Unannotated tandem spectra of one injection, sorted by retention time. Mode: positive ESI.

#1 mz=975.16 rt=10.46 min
ms2 = [(345.71,4),(374.03,3),(474.98,3),(485.12,7),(502.96,7),(509.10,7),(584.12,8),(600.13,11),(604.20,2),(622.15,25),(631.99,9),(650.11,60),(685.04,2),(699.11,4),(713.13,7),(747.13,4),(828.13,7),(832.19,11),(860.23,100),(958.31,2)]

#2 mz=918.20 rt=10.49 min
ms2 = [(399.75,35),(481.07,53),(565.19,48),(583.30,45),(673.26,33),(717.03,47),(723.84,34),(725.62,41),(729.48,36),(742.45,35),(773.20,35),(796.21,51),(797.22,38),(812.10,77),(829.25,33),(846.31,35),(856.15,34),(879.33,39),(881.30,64),(896.11,55),(899.38,50),(900.55,100)]

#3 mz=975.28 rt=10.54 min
ms2 = [(485.17,4),(503.13,6),(508.93,3),(584.09,6),(600.16,11),(622.14,17),(632.11,5),(650.12,53),(699.16,3),(713.16,6),(747.23,2),(828.26,8),(832.24,7),(859.63,3),(860.25,100)]

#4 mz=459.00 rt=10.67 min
ms2 = [(196.86,11),(270.08,2),(315.83,66),(342.79,2),(343.80,100),(359.94,5)]

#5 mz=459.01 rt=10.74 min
ms2 = [(196.86,11),(269.96,3),(315.25,4),(315.86,62),(343.80,100),(359.98,5)]

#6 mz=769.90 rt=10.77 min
ms2 = [(512.89,13),(514.06,15),(522.91,16),(524.16,12),(537.75,18),(541.05,25),(555.03,12),(604.05,22),(621.97,13),(626.00,14),(636.71,46),(638.99,22),(645.23,11),(651.81,11),(654.11,39),(672.30,12),(680.23,19),(730.56,15),(732.84,19),(733.65,14),(751.13,100),(752.16,24)]

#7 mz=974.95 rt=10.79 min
ms2 = [(346.05,3),(373.87,3),(485.13,4),(503.06,7),(508.91,6),(584.07,4),(600.20,11),(622.20,16),(632.20,6),(650.14,46),(699.20,5),(713.07,6),(828.30,5),(832.21,9),(842.18,2),(860.23,100)]

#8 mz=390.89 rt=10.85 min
ms2 = [(112.67,3),(149.04,100),(166.74,56),(260.44,21),(277.92,6),(278.76,75),(331.25,4),(345.32,4),(373.11,3)]

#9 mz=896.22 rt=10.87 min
ms2 = [(392.35,29),(576.45,30),(622.32,80),(640.24,37),(666.22,29),(667.28,40),(677.41,60),(718.65,48),(749.79,34),(753.49,36),(765.11,41),(776.03,27),(780.20,39),(781.12,77),(799.35,100),(822.09,39),(832.35,28),(833.84,60),(845.64,27),(851.04,61),(877.55,61),(878.27,54)]

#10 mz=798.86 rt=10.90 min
ms2 = [(257.41,33),(441.23,38),(468.44,35),(536.27,36),(552.23,40),(564.03,44),(570.12,45),(655.14,72),(656.27,37),(665.48,33),(681.57,57),(683.19,62),(684.11,80),(684.99,76),(740.97,38),(748.61,52),(754.96,53),(762.33,43),(771.14,38),(780.18,68),(781.37,100),(784.24,42)]

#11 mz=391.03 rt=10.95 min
ms2 = [(112.66,3),(148.98,100),(166.13,4),(166.78,53),(258.69,3),(260.35,18),(278.70,68)]

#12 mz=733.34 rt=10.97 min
ms2 = [(408.04,51),(427.95,71),(469.05,29),(470.74,17),(486.23,28),(502.08,36),(503.04,21),(503.83,23),(508.26,24),(536.51,29),(583.87,17),(587.00,23),(600.20,26),(616.91,27),(618.13,100),(633.20,32),(634.21,52),(680.33,17),(690.44,24),(714.15,41),(715.27,75),(733.30,52)]

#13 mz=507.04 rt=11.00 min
ms2 = [(234.07,18),(277.77,15),(278.77,16),(342.06,32),(348.09,37),(357.58,23),(375.91,20),(390.75,46),(392.00,19),(409.90,30),(441.45,18),(442.36,35),(446.53,16),(447.23,22),(461.97,19),(470.24,37),(483.95,43),(487.01,17),(488.10,100),(488.98,63),(490.25,19),(497.42,36)]

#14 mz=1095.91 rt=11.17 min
ms2 = [(367.10,8),(525.29,7),(549.82,44),(728.85,19),(827.58,22),(878.43,19),(962.17,3),(964.04,14),(982.53,14),(989.52,16),(1032.10,33),(1077.38,100),(1078.28,41),(1095.73,6)]

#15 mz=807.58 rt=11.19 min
ms2 = [(417.21,80),(438.16,31),(447.77,30),(478.31,39),(482.02,50),(539.19,32),(554.23,32),(596.22,33),(599.18,45),(635.45,34),(643.16,36),(645.21,47),(660.15,65),(661.04,30),(686.31,36),(725.25,77),(740.24,30),(749.28,35),(754.16,29),(761.21,30),(762.09,35),(788.82,100)]

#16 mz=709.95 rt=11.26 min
ms2 = [(367.09,33),(528.49,51),(545.48,33),(568.02,31),(569.11,54),(580.18,44),(592.15,59),(592.92,37),(594.87,31),(596.06,35),(610.09,36),(612.28,50),(619.80,61),(621.08,51),(635.69,51),(649.85,41),(651.08,32),(657.62,45),(666.21,100),(678.27,32),(691.17,82),(692.30,56)]

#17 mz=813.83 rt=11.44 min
ms2 = [(399.03,33),(566.37,21),(575.39,35),(577.16,33),(585.05,38),(586.06,22),(610.64,46),(640.04,23),(655.23,41),(666.08,40),(667.20,31),(680.96,24),(682.12,25),(683.14,36),(697.70,38),(701.29,31),(737.79,20),(740.10,36),(752.47,23),(769.41,29),(795.24,86),(796.42,100)]

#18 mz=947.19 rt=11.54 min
ms2 = [(343.66,18),(442.29,18),(545.58,28),(583.90,20),(666.17,13),(678.67,30),(691.55,14),(715.64,14),(719.24,18),(756.32,15),(797.49,15),(804.45,51),(809.89,17),(820.28,19),(830.57,38),(831.24,40),(832.26,15),(842.17,14),(844.99,13),(880.94,21),(902.35,26),(928.23,100)]

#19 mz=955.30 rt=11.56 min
ms2 = [(325.59,26),(438.88,36),(440.10,41),(507.57,23),(513.76,26),(571.19,23),(577.13,39),(643.96,24),(688.00,32),(692.99,24),(711.18,22),(717.89,46),(726.09,38),(734.13,33),(736.76,34),(756.20,25),(836.00,25),(839.30,29),(874.14,48),(893.38,29),(936.65,100),(937.35,43)]

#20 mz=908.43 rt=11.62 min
ms2 = [(416.84,37),(439.15,33),(491.99,47),(539.98,34),(558.10,30),(580.95,33),(618.71,33),(632.97,61),(644.92,68),(683.89,92),(704.82,49),(732.25,33),(762.28,77),(769.16,66),(778.13,30),(792.17,34),(793.98,60),(810.08,44),(863.71,32),(889.44,100),(890.31,40),(890.99,73)]

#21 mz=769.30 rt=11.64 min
ms2 = [(255.82,36),(278.91,37),(414.89,37),(443.30,42),(445.97,50),(537.44,48),(552.21,52),(571.52,40),(595.14,37),(635.41,41),(644.26,33),(651.94,97),(655.06,37),(657.33,41),(670.13,40),(683.32,43),(688.18,68),(724.23,59),(725.02,37),(732.76,68),(750.29,100),(751.26,94)]

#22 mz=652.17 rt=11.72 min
ms2 = [(374.25,2),(391.98,3),(424.13,5),(439.35,3),(481.21,5),(508.82,7),(520.50,2),(536.89,3),(539.22,28),(550.65,3),(552.22,100),(554.31,6),(562.47,3),(564.37,4),(580.40,8),(585.98,4),(604.11,2),(608.27,6),(634.17,12),(652.32,10)]

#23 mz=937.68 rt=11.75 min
ms2 = [(527.27,30),(553.69,37),(597.31,25),(607.03,29),(614.42,22),(628.58,20),(671.00,49),(675.41,36),(724.16,20),(734.97,26),(804.08,27),(811.24,27),(815.32,32),(823.41,42),(846.81,21),(851.48,28),(866.38,18),(874.62,29),(892.59,48),(899.42,19),(919.20,100),(920.31,33)]

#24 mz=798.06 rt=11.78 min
ms2 = [(350.87,51),(359.94,46),(413.00,33),(439.80,28),(443.90,32),(522.13,33),(569.95,49),(590.61,70),(621.95,33),(625.05,100),(631.66,62),(650.24,42),(654.11,66),(669.62,50),(681.27,29),(681.87,58),(700.49,32),(742.77,30),(753.31,31),(778.74,35),(779.39,90),(780.38,84)]

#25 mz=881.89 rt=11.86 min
ms2 = [(383.70,34),(393.10,37),(452.13,51),(495.65,58),(505.69,64),(518.83,71),(637.02,75),(652.05,65),(653.29,43),(703.86,63),(765.88,55),(785.48,56),(787.27,34),(797.00,82),(805.72,49),(831.69,45),(836.93,43),(838.14,52),(841.90,41),(845.41,36),(852.01,37),(863.22,100)]

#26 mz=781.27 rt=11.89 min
ms2 = [(273.60,39),(403.96,35),(495.46,45),(524.97,36),(537.60,38),(551.11,38),(566.94,68),(568.20,33),(575.00,53),(607.31,59),(637.95,66),(665.17,91),(681.24,35),(683.32,62),(691.14,37),(692.81,61),(700.46,53),(718.04,51),(744.24,50),(762.15,54),(763.36,100),(781.16,54)]

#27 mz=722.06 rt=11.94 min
ms2 = [(217.05,3),(244.81,21),(359.94,100),(458.07,4),(459.89,17),(500.13,4),(523.10,20),(530.42,3),(538.22,4),(544.97,5),(574.48,4),(575.35,5),(578.74,17),(585.17,3),(605.79,3),(606.94,39),(618.97,4),(675.98,3),(677.43,8),(679.42,3),(701.10,7),(703.36,3)]

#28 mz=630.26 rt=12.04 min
ms2 = [(208.86,8),(216.86,8),(228.97,52),(236.72,8),(355.73,16),(359.89,9),(373.83,63),(399.19,8),(401.83,100),(439.15,6),(452.76,7),(455.17,11),(473.06,47),(489.15,9),(498.97,34),(500.02,8),(513.18,7),(515.02,16),(583.98,6),(594.00,12),(612.03,44),(630.29,8)]

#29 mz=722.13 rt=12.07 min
ms2 = [(217.06,3),(244.84,17),(300.86,3),(334.76,3),(359.98,100),(360.81,3),(362.83,5),(458.97,3),(459.94,22),(475.01,2),(491.66,5),(492.75,3),(523.13,30),(553.12,3),(578.87,19),(606.96,39),(609.33,4),(615.22,2),(623.74,4),(703.92,2)]

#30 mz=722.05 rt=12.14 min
ms2 = [(244.34,8),(245.02,8),(272.69,4),(359.94,100),(436.64,5),(459.74,8),(488.63,4),(491.71,4),(505.64,4),(521.69,4),(523.03,33),(578.85,17),(587.18,4),(606.16,6),(606.97,37),(607.87,3),(620.77,4),(665.03,6),(669.14,4),(676.98,8),(703.02,10),(713.72,6)]

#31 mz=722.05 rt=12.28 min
ms2 = [(244.87,13),(307.80,3),(359.94,100),(407.92,3),(459.88,7),(494.99,7),(511.16,4),(523.15,15),(535.75,3),(547.64,3),(578.92,13),(585.28,7),(606.99,34),(615.17,4),(627.70,3),(632.10,3),(639.28,3),(652.44,3),(654.49,6),(677.21,4),(704.11,4),(704.98,4)]

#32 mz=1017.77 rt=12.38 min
ms2 = [(531.07,62),(631.07,72),(759.56,80),(919.41,11),(973.22,61),(999.21,27),(1017.41,100)]

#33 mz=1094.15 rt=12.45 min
ms2 = [(504.68,18),(765.34,24),(997.91,100),(1075.21,4)]

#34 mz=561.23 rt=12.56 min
ms2 = [(348.11,10),(448.20,13),(449.24,2),(460.59,2),(461.20,100),(462.23,13)]

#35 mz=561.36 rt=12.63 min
ms2 = [(348.07,7),(448.16,10),(449.18,3),(461.22,100),(462.20,20)]

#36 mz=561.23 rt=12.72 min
ms2 = [(348.17,10),(448.14,12),(449.23,2),(461.21,100),(462.23,17)]

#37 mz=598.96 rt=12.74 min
ms2 = [(366.37,51),(383.53,23),(385.04,48),(386.14,37),(411.55,19),(420.89,15),(434.00,23),(438.99,37),(459.16,40),(470.81,35),(483.06,52),(484.93,100),(496.91,34),(502.53,15),(527.14,33),(549.96,20),(551.82,23),(556.19,16),(577.14,18),(581.12,92),(581.97,36),(598.73,82)]

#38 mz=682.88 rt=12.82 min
ms2 = [(309.87,67),(380.84,35),(399.92,36),(420.11,37),(421.05,18),(468.11,22),(479.13,34),(481.20,46),(486.18,56),(496.10,22),(498.23,21),(553.96,29),(566.80,43),(582.98,28),(584.38,27),(608.70,16),(620.50,12),(621.40,18),(638.09,24),(639.31,100),(664.38,38),(665.14,44)]

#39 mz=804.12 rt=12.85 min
ms2 = [(378.18,7),(413.14,100),(422.93,10),(431.56,19),(529.03,7),(535.08,6),(562.16,11),(628.32,9),(629.59,19),(642.88,6),(656.18,50),(687.56,8),(691.28,28),(704.46,21),(740.98,9),(741.76,9),(759.22,17),(760.22,36),(772.16,9),(785.19,42),(786.37,15),(787.25,23)]

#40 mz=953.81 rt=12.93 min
ms2 = [(380.98,48),(487.06,37),(492.17,28),(585.84,35),(588.01,27),(654.48,31),(675.19,29),(676.33,30),(805.16,26),(806.90,40),(821.08,59),(826.45,51),(838.39,29),(840.43,33),(841.21,55),(855.23,39),(865.07,44),(883.53,29),(935.14,25),(936.50,53),(952.28,100),(953.48,35)]

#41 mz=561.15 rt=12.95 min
ms2 = [(348.08,8),(447.98,16),(461.22,100),(462.18,15),(479.22,2)]

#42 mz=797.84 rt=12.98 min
ms2 = [(263.97,44),(372.22,73),(425.20,41),(517.26,50),(534.22,60),(542.75,41),(552.95,41),(643.21,81),(664.28,41),(667.27,50),(680.97,43),(684.50,46),(700.00,40),(707.29,72),(732.12,48),(740.13,56),(752.65,100),(754.43,42),(775.13,81),(779.12,41),(779.79,72),(781.40,54)]

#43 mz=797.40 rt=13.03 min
ms2 = [(235.74,23),(420.29,27),(462.17,28),(485.89,32),(508.05,37),(533.04,24),(576.15,19),(620.72,27),(632.01,60),(654.27,30),(672.10,28),(677.89,21),(683.13,51),(684.15,41),(697.31,22),(698.09,38),(699.59,19),(753.03,100),(754.09,68),(760.02,18),(761.15,30),(797.32,36)]

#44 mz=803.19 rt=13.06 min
ms2 = [(413.17,16),(448.91,17),(453.47,15),(491.68,15),(555.94,27),(557.18,40),(559.80,27),(637.03,22),(652.17,14),(684.96,39),(687.16,32),(702.27,27),(703.29,23),(705.09,20),(722.69,19),(741.24,36),(748.71,16),(754.42,15),(758.98,21),(784.02,26),(785.26,100),(786.37,18)]

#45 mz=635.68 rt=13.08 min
ms2 = [(295.89,26),(313.95,100),(352.64,27),(407.05,23),(419.04,57),(426.95,48),(428.75,10),(440.69,17),(477.08,10),(487.64,88),(492.06,8),(499.23,17),(520.21,10),(521.29,12),(524.11,10),(538.10,20),(539.13,8),(559.98,29),(577.72,31),(592.03,14),(599.10,13),(617.21,94)]

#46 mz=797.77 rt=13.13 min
ms2 = [(389.78,34),(466.05,30),(501.84,100),(552.02,30),(559.29,32),(567.71,52),(577.67,52),(607.55,70),(632.20,49),(639.33,33),(650.24,25),(661.39,31),(675.41,57),(682.18,49),(700.36,49),(723.35,30),(736.03,26),(753.90,80),(779.29,92),(781.49,42),(796.24,25),(797.42,92)]

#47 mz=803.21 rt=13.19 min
ms2 = [(389.08,39),(413.24,100),(414.91,37),(429.56,26),(452.42,32),(480.08,33),(543.41,35),(544.21,21),(574.04,50),(583.38,78),(587.75,29),(593.91,35),(623.06,41),(689.08,24),(690.18,27),(711.75,24),(713.14,44),(758.42,64),(759.36,29),(782.21,51),(785.35,36),(802.97,41)]

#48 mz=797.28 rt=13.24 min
ms2 = [(456.33,15),(496.15,32),(533.42,16),(578.37,32),(580.40,19),(581.97,100),(597.30,17),(601.96,16),(631.01,45),(652.26,37),(655.89,27),(664.17,68),(681.44,27),(683.38,37),(685.39,22),(699.00,29),(699.65,20),(751.33,28),(759.01,51),(777.96,26),(779.05,15),(781.74,46)]

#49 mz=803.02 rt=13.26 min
ms2 = [(396.95,46),(412.90,55),(432.45,27),(450.15,33),(485.15,32),(491.02,27),(544.79,48),(549.04,36),(568.34,95),(573.98,60),(655.59,23),(688.05,34),(691.74,55),(702.43,96),(731.04,100),(738.00,24),(744.35,24),(756.15,31),(759.87,25),(764.37,25),(766.29,47),(783.96,24)]

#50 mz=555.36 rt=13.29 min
ms2 = [(228.97,17),(299.79,13),(326.03,100),(326.90,42),(337.84,27),(353.78,15),(394.50,13),(401.53,19),(409.00,18),(418.81,15),(419.62,14),(439.75,34),(459.13,42),(482.98,37),(497.95,22),(499.14,21),(507.92,25),(511.04,33),(527.75,24),(536.54,30),(541.05,14),(555.16,13)]

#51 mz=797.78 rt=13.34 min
ms2 = [(273.21,19),(378.80,8),(411.36,14),(423.27,27),(452.89,17),(601.26,10),(625.79,51),(636.77,23),(639.99,54),(663.71,25),(671.60,10),(683.16,37),(685.53,35),(692.12,4),(700.35,8),(741.70,6),(748.64,12),(753.24,100),(764.93,4),(766.17,7),(779.26,10)]

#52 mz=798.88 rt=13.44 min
ms2 = [(427.75,16),(501.72,14),(512.86,20),(540.52,14),(541.91,21),(575.28,22),(603.08,28),(616.95,31),(663.62,10),(680.03,18),(686.42,27),(695.11,9),(698.96,80),(707.42,33),(716.43,33),(735.11,17),(740.41,15),(753.36,41),(754.45,15),(767.11,100),(780.17,61),(781.30,61)]

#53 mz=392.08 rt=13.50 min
ms2 = [(112.68,3),(149.04,100),(163.01,2),(166.77,44),(183.21,2),(260.47,17),(278.77,62),(279.81,3)]

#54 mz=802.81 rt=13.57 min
ms2 = [(444.59,11),(467.76,16),(482.96,33),(532.67,11),(559.27,42),(589.63,24),(636.19,34),(648.15,13),(655.16,35),(687.34,52),(705.68,15),(711.30,40),(717.05,27),(720.30,100),(723.12,45),(756.78,22),(758.84,49),(764.75,28),(784.38,12),(788.41,21),(793.90,17),(795.11,20)]

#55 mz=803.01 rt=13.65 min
ms2 = [(413.24,12),(446.61,61),(493.19,24),(525.00,11),(545.61,19),(549.29,34),(568.80,41),(572.07,7),(601.36,30),(625.61,33),(630.99,11),(632.74,13),(645.66,12),(687.40,14),(737.95,17),(747.78,100),(758.41,19),(766.95,16),(784.12,12),(785.03,14),(786.46,15),(792.86,21)]

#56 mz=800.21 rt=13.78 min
ms2 = [(229.10,11),(432.27,12),(449.17,8),(459.20,17),(487.95,10),(509.02,8),(552.54,100),(555.55,21),(560.34,13),(591.05,15),(604.32,29),(628.62,17),(642.08,26),(662.25,20),(715.49,39),(727.27,10),(735.97,32),(739.39,21),(756.09,22),(781.08,38),(782.30,65),(783.29,21)]

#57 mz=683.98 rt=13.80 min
ms2 = [(238.66,3),(284.70,6),(298.61,4),(324.86,7),(325.49,3),(340.88,3),(342.29,7),(354.76,15),(355.99,6),(358.46,55),(372.57,6),(428.80,100),(432.31,4),(460.52,12),(477.26,4),(491.78,3),(497.41,7),(537.69,4),(604.19,6),(612.58,3),(636.93,3),(665.31,4)]

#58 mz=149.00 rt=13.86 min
ms2 = [(101.68,13),(102.75,9),(105.22,5),(116.66,100),(129.86,11),(130.89,7),(134.61,46),(149.17,6)]

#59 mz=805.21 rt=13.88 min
ms2 = [(338.35,8),(375.80,3),(413.16,83),(414.01,100),(433.41,12),(449.53,4),(560.77,9),(620.96,6),(652.21,3),(658.29,19),(659.97,5),(664.39,5),(724.22,6),(731.02,3),(742.43,7),(751.17,9),(756.23,2),(760.33,18),(763.46,9),(787.22,3),(789.10,3),(802.59,3)]

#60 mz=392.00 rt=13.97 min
ms2 = [(112.57,3),(149.02,100),(166.75,52),(180.82,3),(260.54,18),(278.11,4),(278.78,50),(279.84,2)]

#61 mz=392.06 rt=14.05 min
ms2 = [(112.46,5),(148.31,2),(149.03,100),(150.02,3),(162.98,2),(166.74,42),(167.63,3),(259.52,2),(260.48,17),(261.32,3),(278.70,73),(279.74,6)]

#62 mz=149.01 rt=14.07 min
ms2 = [(105.06,9),(107.00,8),(116.68,100),(121.98,6),(122.74,6),(125.10,2),(130.42,14),(134.44,21)]

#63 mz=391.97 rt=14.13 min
ms2 = [(112.79,3),(148.99,100),(166.76,55),(180.79,3),(260.41,21),(278.73,60),(279.79,4)]

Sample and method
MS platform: LCQ Advantage
This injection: run type: medium control; treatment: taurolithocholic acid (TLCA)
Title: Biofilm inhibitor taurolithocholic acid alters colony morphology, specialized metabolism, and virulence of Pseudomonas aeruginosa
Keywords: Bile acids, biofilms, taurolithocholic acid
